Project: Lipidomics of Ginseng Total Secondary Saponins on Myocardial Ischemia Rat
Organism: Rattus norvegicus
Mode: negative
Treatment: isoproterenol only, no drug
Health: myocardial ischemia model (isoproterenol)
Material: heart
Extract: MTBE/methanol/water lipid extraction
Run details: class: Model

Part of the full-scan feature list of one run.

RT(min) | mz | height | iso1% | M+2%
19.22 | 725.510 | 1.6e3 | - | -
19.40 | 904.575 | 3.1e3 | - | -
19.45 | 855.584 | 2.5e3 | - | -
19.49 | 677.498 | 1.8e3 | - | -
19.49 | 836.563 | 1.4e3 | - | -
19.49 | 413.279 | 1.3e3 | - | -
19.49 | 766.539 | 1.0e3 | - | -
19.51 | 849.565 | 1.6e3 | - | -
19.54 | 837.484 | 1.1e3 | - | -
19.56 | 600.390 | 2.1e3 | - | -
19.56 | 919.500 | 1.1e3 | - | -
19.73 | 863.484 | 1.5e3 | - | -
19.85 | 966.663 | 1.9e3 | - | -
19.89 | 716.524 | 2.0e3 | - | -
19.91 | 905.577 | 1.8e3 | - | -
19.93 | 918.496 | 2.7e3 | - | -
19.94 | 941.640 | 1.3e3 | - | -
19.98 | 418.293 | 1.1e3 | - | -
20.04 | 725.510 | 1.8e3 | - | -
20.05 | 863.485 | 1.9e3 | - | -
20.13 | 849.565 | 1.8e3 | - | -
20.18 | 677.498 | 2.1e3 | - | -
20.20 | 762.515 | 1.5e3 | - | -
20.22 | 919.499 | 1.4e3 | - | -
20.27 | 792.494 | 1.5e3 | - | -
20.31 | 855.584 | 2.3e3 | - | -
20.31 | 725.510 | 1.5e3 | - | -
20.36 | 600.390 | 2.0e3 | - | -
20.49 | 967.666 | 1.3e3 | - | -
20.51 | 849.565 | 2.0e3 | - | -
20.58 | 677.497 | 2.1e3 | - | -
20.75 | 725.509 | 2.0e3 | - | -
20.76 | 742.500 | 2.1e3 | - | -
20.76 | 716.524 | 1.2e3 | - | -
20.80 | 855.584 | 1.9e3 | - | -
20.82 | 966.664 | 2.3e3 | - | -
20.82 | 905.580 | 1.0e3 | - | -
20.84 | 836.566 | 1.4e3 | - | -
20.84 | 418.294 | 1.2e3 | - | -
20.86 | 413.279 | 1.3e3 | - | -
20.89 | 762.511 | 1.5e3 | - | -
20.93 | 806.414 | 2.5e3 | - | -
20.93 | 849.566 | 1.6e3 | - | -
20.98 | 863.485 | 1.7e3 | - | -
21.20 | 967.667 | 1.5e3 | - | -
21.27 | 737.484 | 1.5e3 | - | -
21.29 | 742.499 | 2.1e3 | - | -
21.31 | 905.578 | 1.3e3 | - | -
21.35 | 806.414 | 2.5e3 | - | -
21.37 | 940.647 | 2.7e3 | - | -
21.38 | 716.525 | 1.3e3 | - | -
21.68 | 941.639 | 9.3e2 | - | -
21.69 | 418.293 | 1.3e3 | - | -
21.71 | 742.499 | 1.5e3 | - | -
21.78 | 677.498 | 2.2e3 | - | -
21.80 | 855.585 | 2.3e3 | - | -
21.88 | 849.564 | 1.8e3 | - | -
21.95 | 413.279 | 1.4e3 | - | -
22.04 | 677.498 | 1.9e3 | - | -
22.15 | 418.293 | 1.0e3 | - | -
22.31 | 742.500 | 1.9e3 | - | -
22.40 | 806.413 | 2.2e3 | - | -
22.40 | 855.583 | 1.6e3 | - | -
22.46 | 849.565 | 2.2e3 | - | -
22.51 | 828.571 | 2.1e3 | - | -
22.64 | 905.579 | 1.7e3 | - | -
22.64 | 742.500 | 1.4e3 | - | -
22.68 | 941.640 | 2.2e3 | - | -
22.70 | 725.510 | 1.5e3 | - | -
22.84 | 828.571 | 1.3e3 | - | -
22.90 | 849.565 | 2.0e3 | - | -
22.95 | 677.498 | 2.0e3 | - | -
23.06 | 855.584 | 1.7e3 | - | -
23.11 | 849.564 | 1.8e3 | - | -
23.15 | 806.414 | 2.4e3 | - | -
23.21 | 600.391 | 1.5e3 | - | -
23.26 | 413.279 | 9.1e2 | - | -
23.28 | 725.509 | 1.8e3 | - | -
23.30 | 836.566 | 1.5e3 | - | -
23.35 | 849.565 | 1.6e3 | - | -
23.52 | 418.293 | 1.2e3 | - | -
23.55 | 918.495 | 2.3e3 | - | -
23.57 | 828.570 | 1.6e3 | - | -
23.59 | 742.499 | 1.6e3 | - | -
23.75 | 725.510 | 1.6e3 | - | -
23.75 | 792.495 | 1.2e3 | - | -
